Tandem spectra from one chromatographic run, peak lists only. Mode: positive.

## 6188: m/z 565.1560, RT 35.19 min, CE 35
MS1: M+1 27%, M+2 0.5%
287.1115 137
418.9638 74
432.9577 999
433.9994 90

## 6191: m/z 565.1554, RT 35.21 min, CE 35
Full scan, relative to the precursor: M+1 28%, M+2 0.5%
287.2624 126
419.0495 62
433.0461 999
434.0625 72

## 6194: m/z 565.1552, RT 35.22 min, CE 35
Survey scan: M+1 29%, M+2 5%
287.0489 109
419.0817 66
432.9990 999
433.9870 78

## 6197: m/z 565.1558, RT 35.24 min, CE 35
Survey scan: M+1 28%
287.0973 110
419.0209 76
433.0128 999
433.9894 82

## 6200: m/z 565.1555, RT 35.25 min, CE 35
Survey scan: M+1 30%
287.1146 107
419.0370 74
433.0046 999
433.9927 72

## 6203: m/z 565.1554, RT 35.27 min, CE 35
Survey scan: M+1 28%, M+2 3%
287.1299 131
418.9582 69
432.9673 999
434.0202 101

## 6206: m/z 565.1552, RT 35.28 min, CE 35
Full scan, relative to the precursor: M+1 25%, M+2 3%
287.1430 116
419.0668 72
433.0115 999
434.0423 85

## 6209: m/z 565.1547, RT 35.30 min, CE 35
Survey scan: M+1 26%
287.1525 119
418.9863 65
432.9490 999
434.0754 104

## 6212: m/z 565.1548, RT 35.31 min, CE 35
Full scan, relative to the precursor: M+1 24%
287.1138 118
419.0517 75
433.0112 999
434.0348 56

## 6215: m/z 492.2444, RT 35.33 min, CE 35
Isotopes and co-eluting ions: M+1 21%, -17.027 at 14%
173.1217 170
191.1126 500
195.1200 56
209.1101 869
227.0267 350
249.0261 45
353.2665 85
402.9799 46
421.2240 136
438.3546 61
439.0130 458
456.9539 999
474.3317 125
475.2054 106

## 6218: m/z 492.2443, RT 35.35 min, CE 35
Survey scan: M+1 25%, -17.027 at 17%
173.1680 181
175.1793 51
191.1731 503
195.0317 50
209.0719 980
227.0887 417
230.8709 50
353.2582 54
421.1848 138
438.9635 543
456.9727 999
458.0458 54
474.3417 179
475.1790 84

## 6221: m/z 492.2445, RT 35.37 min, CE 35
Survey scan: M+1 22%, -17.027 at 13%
173.1999 184
191.1108 506
195.1759 62
209.1027 896
226.9953 339
231.0906 58
353.1452 49
421.1635 166
438.9796 607
456.3619 84
457.0316 999
474.1674 111
474.9882 131

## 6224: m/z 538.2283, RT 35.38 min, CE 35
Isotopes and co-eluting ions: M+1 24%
311.1279 322
323.2009 227
329.0172 42
340.9593 365
342.0615 48
358.8533 222
502.8493 999
504.0344 95

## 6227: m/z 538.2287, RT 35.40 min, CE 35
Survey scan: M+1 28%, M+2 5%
311.1436 317
323.1329 242
329.0038 45
340.9750 407
358.8517 230
502.8789 999
503.9752 81

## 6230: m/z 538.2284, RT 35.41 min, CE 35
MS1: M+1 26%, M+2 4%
311.1369 256
323.2590 231
329.0814 53
340.9669 402
342.1047 53
358.9036 221
502.8489 999
503.9412 140

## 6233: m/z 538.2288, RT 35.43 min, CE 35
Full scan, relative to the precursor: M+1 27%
311.1267 299
323.1636 229
329.1428 49
340.9980 429
358.8504 260
502.2637 134
502.9283 999
503.8901 116

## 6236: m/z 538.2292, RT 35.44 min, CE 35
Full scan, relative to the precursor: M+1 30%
311.1466 289
323.1556 202
329.0546 40
341.0122 371
358.8385 206
502.8102 999
503.9497 95

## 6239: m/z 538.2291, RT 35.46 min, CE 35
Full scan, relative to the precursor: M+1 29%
311.1402 279
323.1509 214
329.0270 45
341.0079 381
358.8582 199
502.8125 999
503.8626 112

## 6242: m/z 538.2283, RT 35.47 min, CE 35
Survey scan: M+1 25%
311.1351 304
323.1614 235
329.0782 45
340.9995 386
358.8133 237
502.8866 999
504.0134 128

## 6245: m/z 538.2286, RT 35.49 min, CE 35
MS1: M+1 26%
193.0577 44
311.0823 303
312.1284 41
323.0784 228
329.1207 45
341.0200 384
342.0082 47
358.8422 237
502.8333 999
503.8655 120

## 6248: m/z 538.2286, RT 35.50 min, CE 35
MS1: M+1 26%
311.0874 297
323.0784 220
329.0580 49
341.0360 408
342.1308 44
358.8520 220
502.8592 999
503.9879 110

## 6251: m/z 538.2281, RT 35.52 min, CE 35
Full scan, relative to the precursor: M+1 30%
311.0654 300
312.1403 46
323.1351 236
329.1806 41
341.0096 433
358.8450 250
502.3002 85
502.9096 999
503.8579 117

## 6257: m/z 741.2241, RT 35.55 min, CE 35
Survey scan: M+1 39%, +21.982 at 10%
287.0869 781
433.0713 999
579.1769 129
595.0997 73

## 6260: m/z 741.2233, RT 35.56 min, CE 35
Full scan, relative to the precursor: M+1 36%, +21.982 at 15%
287.1242 798
432.9636 999
579.1730 145
595.0312 77

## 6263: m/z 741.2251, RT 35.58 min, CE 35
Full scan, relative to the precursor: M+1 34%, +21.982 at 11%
287.1243 817
433.0473 999
578.9453 155
595.0544 80

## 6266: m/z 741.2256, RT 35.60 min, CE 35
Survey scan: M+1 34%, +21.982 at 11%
287.1152 828
433.0149 999
578.9803 167
595.0205 90

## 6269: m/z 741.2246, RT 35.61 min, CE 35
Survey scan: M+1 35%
287.1248 792
432.9514 999
579.1161 129
595.1235 74

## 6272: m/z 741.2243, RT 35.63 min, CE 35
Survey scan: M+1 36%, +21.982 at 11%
287.0992 839
432.9472 999
578.9723 178
595.0537 101

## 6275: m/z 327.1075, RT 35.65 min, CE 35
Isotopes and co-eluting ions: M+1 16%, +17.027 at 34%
177.0656 999
283.2664 60

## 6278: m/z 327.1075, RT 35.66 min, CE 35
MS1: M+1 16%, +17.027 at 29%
177.0958 999
283.0722 79

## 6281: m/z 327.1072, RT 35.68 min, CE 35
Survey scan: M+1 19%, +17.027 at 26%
177.0309 999
283.1863 97

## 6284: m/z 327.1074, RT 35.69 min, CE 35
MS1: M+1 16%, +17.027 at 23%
177.0623 999
283.1604 82

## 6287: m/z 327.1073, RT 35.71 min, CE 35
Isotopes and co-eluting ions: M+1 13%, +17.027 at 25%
177.0590 999
283.1111 90

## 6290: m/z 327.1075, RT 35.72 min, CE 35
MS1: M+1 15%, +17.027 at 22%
177.0300 999

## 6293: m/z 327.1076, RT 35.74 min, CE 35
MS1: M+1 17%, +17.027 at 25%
177.0665 999
283.1418 113

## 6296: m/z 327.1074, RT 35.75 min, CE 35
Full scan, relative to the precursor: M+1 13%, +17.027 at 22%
177.0331 999
283.0857 170

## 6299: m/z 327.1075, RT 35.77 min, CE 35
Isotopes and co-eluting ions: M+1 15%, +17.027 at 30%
177.0629 999
283.1531 219

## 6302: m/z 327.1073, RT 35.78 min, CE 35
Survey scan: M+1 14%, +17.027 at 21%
176.9885 999
283.1426 219

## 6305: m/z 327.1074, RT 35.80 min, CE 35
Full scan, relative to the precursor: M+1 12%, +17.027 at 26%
176.9967 999
283.1702 297

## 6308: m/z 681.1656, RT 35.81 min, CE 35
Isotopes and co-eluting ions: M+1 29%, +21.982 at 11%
287.0700 999
288.0965 131
433.0550 823
434.0652 118
534.9943 142

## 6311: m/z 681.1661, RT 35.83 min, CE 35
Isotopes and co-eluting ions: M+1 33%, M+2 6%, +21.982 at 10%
287.0945 999
288.0586 137
432.9668 863
434.0170 148
534.9816 171

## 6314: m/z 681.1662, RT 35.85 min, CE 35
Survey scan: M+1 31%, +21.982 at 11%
287.0712 999
288.0639 136
433.0088 791
433.9887 147
535.0507 156

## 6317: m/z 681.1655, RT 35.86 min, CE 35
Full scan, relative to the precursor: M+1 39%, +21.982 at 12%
287.0993 999
288.0996 156
432.9630 846
434.0060 138
534.9753 185

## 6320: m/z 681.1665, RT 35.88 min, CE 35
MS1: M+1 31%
287.1118 999
288.1029 117
432.9788 784
433.9812 130
534.9783 153

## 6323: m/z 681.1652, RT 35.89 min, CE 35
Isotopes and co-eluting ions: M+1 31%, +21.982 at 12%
287.0880 999
288.0963 130
432.9763 807
434.0942 122
534.9011 131

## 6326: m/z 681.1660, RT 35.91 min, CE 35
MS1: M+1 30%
287.1191 999
288.1088 118
433.0611 825
434.0582 117
535.0091 153

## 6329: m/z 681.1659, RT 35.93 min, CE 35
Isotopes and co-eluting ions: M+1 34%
287.0943 999
288.0734 109
432.9854 795
434.0017 97
535.0212 166

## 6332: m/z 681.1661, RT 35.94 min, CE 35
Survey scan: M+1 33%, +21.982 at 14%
287.1237 999
288.0857 145
433.0071 786
434.0113 155
535.0148 161

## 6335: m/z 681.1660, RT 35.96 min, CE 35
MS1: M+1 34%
287.1402 999
288.1783 118
433.0384 820
434.1099 134
534.9928 153

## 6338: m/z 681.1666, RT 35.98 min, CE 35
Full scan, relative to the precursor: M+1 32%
287.0992 999
288.1318 130
433.0498 778
434.0398 117
534.9450 160

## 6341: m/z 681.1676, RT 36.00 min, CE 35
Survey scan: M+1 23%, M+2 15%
287.0718 999
288.1803 124
433.0070 687
433.9499 143
534.9729 139

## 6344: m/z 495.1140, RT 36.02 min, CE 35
333.1387 999
334.1863 114

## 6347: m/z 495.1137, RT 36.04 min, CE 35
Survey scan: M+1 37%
333.0838 999
334.0854 68

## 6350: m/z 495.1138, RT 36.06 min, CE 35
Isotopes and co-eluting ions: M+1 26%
333.0810 999
334.2194 52

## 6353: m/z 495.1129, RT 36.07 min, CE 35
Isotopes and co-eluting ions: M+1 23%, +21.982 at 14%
333.0945 999

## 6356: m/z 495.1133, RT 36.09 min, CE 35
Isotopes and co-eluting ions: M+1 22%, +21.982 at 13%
333.1334 999
334.1352 50

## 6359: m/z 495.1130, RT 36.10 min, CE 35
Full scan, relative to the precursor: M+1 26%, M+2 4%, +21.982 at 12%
333.0655 999
334.1913 82

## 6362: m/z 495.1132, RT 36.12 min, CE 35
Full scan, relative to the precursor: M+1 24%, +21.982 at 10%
333.0542 999
334.0833 57

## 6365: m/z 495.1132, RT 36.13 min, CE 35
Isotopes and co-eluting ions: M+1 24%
333.0952 999
334.0594 59

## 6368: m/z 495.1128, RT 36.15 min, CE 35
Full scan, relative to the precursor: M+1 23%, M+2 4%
333.1482 999
334.1287 47

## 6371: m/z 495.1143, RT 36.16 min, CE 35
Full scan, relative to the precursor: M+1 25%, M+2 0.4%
333.0835 999
334.0442 58

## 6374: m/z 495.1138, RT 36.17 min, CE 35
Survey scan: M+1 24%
333.0843 999
334.0146 64

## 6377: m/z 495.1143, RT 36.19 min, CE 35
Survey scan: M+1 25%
333.1202 999
334.0271 55

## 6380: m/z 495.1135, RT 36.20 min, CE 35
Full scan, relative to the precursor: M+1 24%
333.1710 999
334.2432 46

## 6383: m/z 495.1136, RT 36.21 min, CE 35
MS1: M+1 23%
333.0920 999
334.0872 56

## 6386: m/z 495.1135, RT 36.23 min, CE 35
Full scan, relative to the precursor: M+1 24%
333.1120 999
334.0650 48

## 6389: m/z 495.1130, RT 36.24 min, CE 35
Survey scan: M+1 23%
333.1104 999
334.0350 54

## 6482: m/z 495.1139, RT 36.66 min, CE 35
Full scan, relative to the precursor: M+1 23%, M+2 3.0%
333.1430 999
334.1628 73

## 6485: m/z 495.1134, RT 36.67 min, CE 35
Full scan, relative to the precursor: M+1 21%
333.0626 999

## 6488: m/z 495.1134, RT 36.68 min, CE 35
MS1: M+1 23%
333.0602 999
334.0646 65

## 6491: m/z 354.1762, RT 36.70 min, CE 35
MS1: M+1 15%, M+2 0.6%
127.0222 46
230.9303 356
248.8753 158
300.9745 291
318.8098 999
319.9315 70

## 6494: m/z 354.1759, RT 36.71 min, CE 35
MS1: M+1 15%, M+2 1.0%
127.0561 52
230.9422 356
248.8837 151
300.9708 308
318.8257 999
319.8666 71

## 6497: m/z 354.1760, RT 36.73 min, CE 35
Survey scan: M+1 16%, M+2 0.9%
127.0793 47
230.9527 337
249.0474 118
300.9972 256
318.8127 999
319.9486 88

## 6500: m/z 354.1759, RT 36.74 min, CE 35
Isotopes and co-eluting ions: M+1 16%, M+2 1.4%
127.1076 65
230.9975 366
248.8686 171
301.0239 291
318.8331 999
319.8181 75

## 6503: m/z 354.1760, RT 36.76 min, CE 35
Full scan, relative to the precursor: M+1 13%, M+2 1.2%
127.0432 56
230.9094 366
248.9914 133
300.9765 306
302.1309 42
318.8241 999
319.8820 71

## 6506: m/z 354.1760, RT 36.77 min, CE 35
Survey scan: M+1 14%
127.0832 56
230.9825 371
248.9370 130
300.9667 281
318.8116 999
319.8962 74

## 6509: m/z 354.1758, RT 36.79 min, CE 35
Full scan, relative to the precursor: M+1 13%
127.0723 68
230.9694 411
248.8888 160
300.9566 302
318.3170 65
318.9243 999
319.9758 86

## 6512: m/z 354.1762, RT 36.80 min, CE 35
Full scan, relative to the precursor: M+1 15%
126.9541 42
230.9583 400
248.8467 160
300.9245 283
318.2560 73
318.9067 999
319.9254 104

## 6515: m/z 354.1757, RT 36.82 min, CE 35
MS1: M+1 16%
126.9597 56
230.9609 381
249.0072 141
301.0006 272
318.8661 999
319.8415 87

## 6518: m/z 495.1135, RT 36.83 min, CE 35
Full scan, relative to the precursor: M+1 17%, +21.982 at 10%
333.0922 999
334.0358 52

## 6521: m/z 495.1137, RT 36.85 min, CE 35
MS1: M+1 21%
333.0952 999
334.0786 48

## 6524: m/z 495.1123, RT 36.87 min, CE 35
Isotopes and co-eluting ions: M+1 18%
333.1134 999
334.0598 52

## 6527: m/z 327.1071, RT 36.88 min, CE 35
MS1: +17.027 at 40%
177.0651 999
283.1278 278

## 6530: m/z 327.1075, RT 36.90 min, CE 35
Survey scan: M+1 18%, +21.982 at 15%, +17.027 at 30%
177.0418 999
283.2203 227

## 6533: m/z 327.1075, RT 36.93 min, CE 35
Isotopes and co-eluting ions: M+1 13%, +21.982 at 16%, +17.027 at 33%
177.0093 999
283.1616 131

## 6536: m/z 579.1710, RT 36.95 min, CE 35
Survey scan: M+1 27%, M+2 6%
287.1389 88
433.0031 999

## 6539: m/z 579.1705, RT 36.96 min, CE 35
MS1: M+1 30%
287.1271 87
433.0204 999

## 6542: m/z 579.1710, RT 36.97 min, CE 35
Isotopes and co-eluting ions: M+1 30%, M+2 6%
287.1384 100
432.9864 999

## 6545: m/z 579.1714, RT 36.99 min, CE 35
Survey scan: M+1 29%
287.1079 92
432.9908 999
434.0657 55

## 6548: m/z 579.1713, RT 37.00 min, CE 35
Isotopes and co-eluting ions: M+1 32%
287.0887 88
432.9824 999
434.0595 44

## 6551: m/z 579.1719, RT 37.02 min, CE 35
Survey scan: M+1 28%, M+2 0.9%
287.1165 89
432.9920 999
434.0615 54

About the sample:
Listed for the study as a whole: Lotus japonicus, blank sample
Acquired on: LTQ-FT (Thermo Fisher Scientific)
Sample: organism: Lotus japonicus; ecotype: MG-20; tissue: flower
Data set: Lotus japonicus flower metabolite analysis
